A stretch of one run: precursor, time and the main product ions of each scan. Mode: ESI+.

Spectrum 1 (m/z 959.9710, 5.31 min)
238.952 / 27, 333.962 / 19, 362.887 / 22, 412.940 / 19, 437.205 / 22, 466.498 / 16, 505.910 / 18, 533.093 / 23, 542.267 / 31, 630.267 / 16, 693.968 / 23, 727.102 / 24, 825.315 / 20, 825.981 / 20, 921.980 / 28, 957.963 / 17, 958.017 / 35, 959.977 / 100

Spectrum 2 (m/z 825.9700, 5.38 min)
99.080 / 9, 245.893 / 8, 252.927 / 11, 261.911 / 8, 280.192 / 6, 298.101 / 7, 329.966 / 8, 359.902 / 7, 449.912 / 8, 470.900 / 6, 543.991 / 13, 544.253 / 7, 581.934 / 15, 583.958 / 8, 600.277 / 9, 693.940 / 15, 786.998 / 7, 825.971 / 100

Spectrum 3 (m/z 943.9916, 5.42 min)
101.056 / 8, 161.058 / 6, 168.932 / 13, 173.075 / 18, 218.837 / 10, 247.746 / 6, 279.878 / 9, 334.134 / 6, 336.979 / 6, 365.303 / 6, 374.233 / 7, 412.651 / 6, 430.213 / 6, 535.072 / 10, 564.124 / 6, 637.535 / 6, 666.910 / 6, 943.987 / 100

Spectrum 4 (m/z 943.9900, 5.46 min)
142.990 / 8, 170.150 / 3, 214.825 / 3, 249.139 / 8, 324.063 / 3, 346.085 / 3, 445.879 / 3, 607.296 / 4, 616.977 / 9, 643.285 / 3, 656.999 / 7, 700.344 / 3, 790.041 / 5, 831.858 / 5, 896.721 / 3, 943.990 / 100

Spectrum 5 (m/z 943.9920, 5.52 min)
178.808 / 4, 226.881 / 4, 273.048 / 8, 314.002 / 4, 329.175 / 4, 363.787 / 11, 372.233 / 9, 424.278 / 8, 473.117 / 4, 710.167 / 6, 767.010 / 9, 789.068 / 7, 790.002 / 9, 880.934 / 9, 887.061 / 9, 887.925 / 5, 895.246 / 9, 943.995 / 100

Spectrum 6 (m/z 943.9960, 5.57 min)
131.929 / 15, 257.155 / 5, 391.269 / 7, 437.015 / 9, 452.869 / 9, 483.852 / 18, 494.993 / 11, 511.129 / 18, 518.930 / 13, 640.116 / 12, 651.988 / 8, 664.446 / 5, 727.129 / 5, 767.000 / 8, 871.565 / 5, 905.126 / 14, 911.346 / 9, 943.989 / 100

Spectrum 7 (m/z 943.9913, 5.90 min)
225.255 / 25, 226.965 / 71, 232.156 / 24, 283.211 / 25, 284.145 / 25, 304.964 / 24, 356.118 / 55, 407.048 / 36, 443.341 / 55, 491.051 / 52, 539.925 / 88, 580.540 / 68, 617.281 / 57, 740.261 / 27, 804.697 / 45, 848.226 / 35, 905.846 / 36, 924.950 / 100

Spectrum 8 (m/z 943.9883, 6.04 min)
222.187 / 7, 246.907 / 5, 249.077 / 12, 261.861 / 5, 272.753 / 5, 349.251 / 13, 357.651 / 5, 362.859 / 8, 368.387 / 5, 376.955 / 15, 414.905 / 11, 418.815 / 5, 489.114 / 7, 491.177 / 12, 532.033 / 17, 682.318 / 13, 843.457 / 12, 943.990 / 100

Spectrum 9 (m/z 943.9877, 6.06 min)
156.999 / 15, 299.954 / 5, 316.235 / 7, 369.439 / 4, 373.900 / 6, 422.960 / 8, 424.043 / 4, 433.154 / 8, 469.051 / 4, 491.022 / 8, 528.362 / 4, 549.575 / 4, 670.987 / 5, 748.894 / 5, 830.252 / 7, 905.066 / 11, 941.469 / 4, 943.994 / 100

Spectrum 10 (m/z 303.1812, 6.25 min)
124.891 / 14, 138.010 / 20, 170.998 / 18, 171.017 / 23, 185.123 / 9, 187.028 / 5, 203.099 / 10, 221.107 / 6, 237.103 / 24, 242.289 / 16, 260.137 / 10, 275.268 / 22, 280.271 / 5, 285.161 / 13, 301.151 / 17, 303.183 / 100

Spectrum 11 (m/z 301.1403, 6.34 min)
80.383 / 42, 256.887 / 100, 258.221 / 52, 276.513 / 28

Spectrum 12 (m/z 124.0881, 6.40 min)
119.168 / 4, 124.087 / 100

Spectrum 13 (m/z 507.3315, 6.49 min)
225.942 / 8, 228.154 / 15, 254.853 / 17, 264.089 / 7, 330.922 / 10, 382.201 / 15, 414.385 / 7, 468.755 / 14, 475.700 / 7, 487.071 / 19, 487.320 / 13, 505.308 / 10, 507.337 / 100

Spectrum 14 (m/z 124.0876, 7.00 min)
84.874 / 3, 90.950 / 14, 96.108 / 10, 115.961 / 7, 124.086 / 100

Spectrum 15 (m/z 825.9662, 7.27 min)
228.880 / 18, 246.931 / 15, 263.904 / 15, 268.925 / 11, 299.941 / 17, 318.989 / 14, 337.905 / 13, 449.966 / 17, 519.287 / 18, 654.543 / 17, 665.003 / 16, 678.285 / 14, 694.939 / 21, 777.559 / 15, 780.533 / 16, 822.036 / 12, 823.547 / 20, 825.968 / 100

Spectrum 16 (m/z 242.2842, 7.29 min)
156.988 / 16, 242.287 / 100

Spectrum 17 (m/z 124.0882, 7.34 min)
101.118 / 3, 115.963 / 9, 124.088 / 100

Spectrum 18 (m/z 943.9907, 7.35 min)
84.966 / 7, 234.095 / 7, 251.167 / 7, 261.776 / 7, 290.077 / 7, 574.164 / 18, 613.101 / 7, 652.331 / 4, 752.839 / 15, 797.145 / 19, 941.078 / 12, 943.987 / 100

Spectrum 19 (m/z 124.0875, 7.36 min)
116.979 / 13, 124.087 / 100

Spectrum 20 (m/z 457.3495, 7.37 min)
107.969 / 1, 225.129 / 7, 244.284 / 2, 271.175 / 5, 323.130 / 3, 342.281 / 2, 343.033 / 8, 454.974 / 5, 455.434 / 7, 457.353 / 100

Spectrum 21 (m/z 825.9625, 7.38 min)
229.932 / 12, 236.957 / 10, 247.895 / 12, 254.921 / 12, 284.905 / 12, 287.178 / 11, 317.948 / 10, 335.909 / 11, 431.955 / 15, 445.972 / 13, 565.955 / 10, 581.952 / 17, 583.967 / 12, 693.937 / 13, 693.974 / 13, 695.933 / 11, 807.931 / 13, 825.965 / 100

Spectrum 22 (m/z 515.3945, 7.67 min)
80.947 / 11, 329.975 / 9, 344.898 / 14, 353.974 / 4, 426.896 / 4, 435.431 / 4, 466.227 / 4, 477.833 / 4, 513.320 / 8, 513.403 / 6, 515.391 / 100

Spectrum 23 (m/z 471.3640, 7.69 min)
169.090 / 8, 183.099 / 6, 196.954 / 3, 198.861 / 3, 226.952 / 8, 267.121 / 4, 279.924 / 8, 290.891 / 3, 311.309 / 3, 326.107 / 3, 336.866 / 4, 344.916 / 4, 369.088 / 3, 370.783 / 8, 378.661 / 3, 468.996 / 8, 469.337 / 7, 471.370 / 100

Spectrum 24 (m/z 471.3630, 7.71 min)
105.015 / 3, 214.900 / 3, 242.283 / 13, 244.045 / 3, 289.748 / 2, 291.151 / 3, 294.113 / 3, 311.255 / 2, 335.790 / 8, 364.329 / 3, 415.915 / 3, 448.886 / 3, 469.321 / 5, 469.426 / 7, 471.364 / 100

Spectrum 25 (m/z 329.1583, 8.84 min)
160.161 / 5, 162.890 / 27, 165.114 / 24, 181.074 / 26, 209.116 / 25, 229.106 / 26, 270.281 / 26, 284.156 / 25, 327.252 / 16, 329.158 / 100

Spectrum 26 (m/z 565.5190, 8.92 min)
109.087 / 10, 184.879 / 13, 191.177 / 15, 193.195 / 15, 233.008 / 7, 233.156 / 17, 282.271 / 13, 295.107 / 13, 307.263 / 13, 309.321 / 11, 374.171 / 11, 399.218 / 9, 411.259 / 8, 562.203 / 8, 563.357 / 20, 563.397 / 18, 563.569 / 13, 565.516 / 100

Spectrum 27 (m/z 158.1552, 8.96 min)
80.704 / 9, 124.124 / 37, 135.669 / 5, 144.968 / 23, 158.155 / 100

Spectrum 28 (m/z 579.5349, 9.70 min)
83.083 / 12, 95.088 / 11, 207.212 / 11, 229.887 / 3, 311.302 / 11, 330.281 / 3, 341.311 / 7, 439.324 / 6, 462.358 / 7, 576.060 / 6, 577.291 / 4, 579.531 / 100

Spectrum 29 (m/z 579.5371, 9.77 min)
123.111 / 14, 182.814 / 6, 196.115 / 6, 321.213 / 12, 344.974 / 21, 345.906 / 6, 352.326 / 12, 402.817 / 6, 477.304 / 6, 555.789 / 3, 559.279 / 10, 576.169 / 6, 576.938 / 7, 579.532 / 100

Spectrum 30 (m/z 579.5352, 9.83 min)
95.084 / 10, 111.119 / 13, 125.135 / 8, 170.175 / 3, 263.275 / 9, 264.256 / 8, 293.140 / 8, 329.126 / 3, 340.095 / 9, 349.302 / 8, 403.185 / 3, 453.208 / 7, 470.652 / 3, 536.592 / 6, 577.288 / 7, 577.394 / 8, 579.536 / 100

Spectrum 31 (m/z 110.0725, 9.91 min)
104.679 / 7, 110.072 / 100

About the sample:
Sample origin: Staphylococcus aureus
MS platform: maXis
Study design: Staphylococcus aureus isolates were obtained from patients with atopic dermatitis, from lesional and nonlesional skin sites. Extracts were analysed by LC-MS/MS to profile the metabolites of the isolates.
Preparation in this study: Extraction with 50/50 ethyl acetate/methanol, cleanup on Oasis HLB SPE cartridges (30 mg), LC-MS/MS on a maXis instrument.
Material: bacterial isolate extract
Extract: ethyl acetate/methanol 50/50, SPE Oasis HLB
Clinical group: atopic dermatitis
Project: Staphylococcus aureus with Solid Phase Extraction
MassIVE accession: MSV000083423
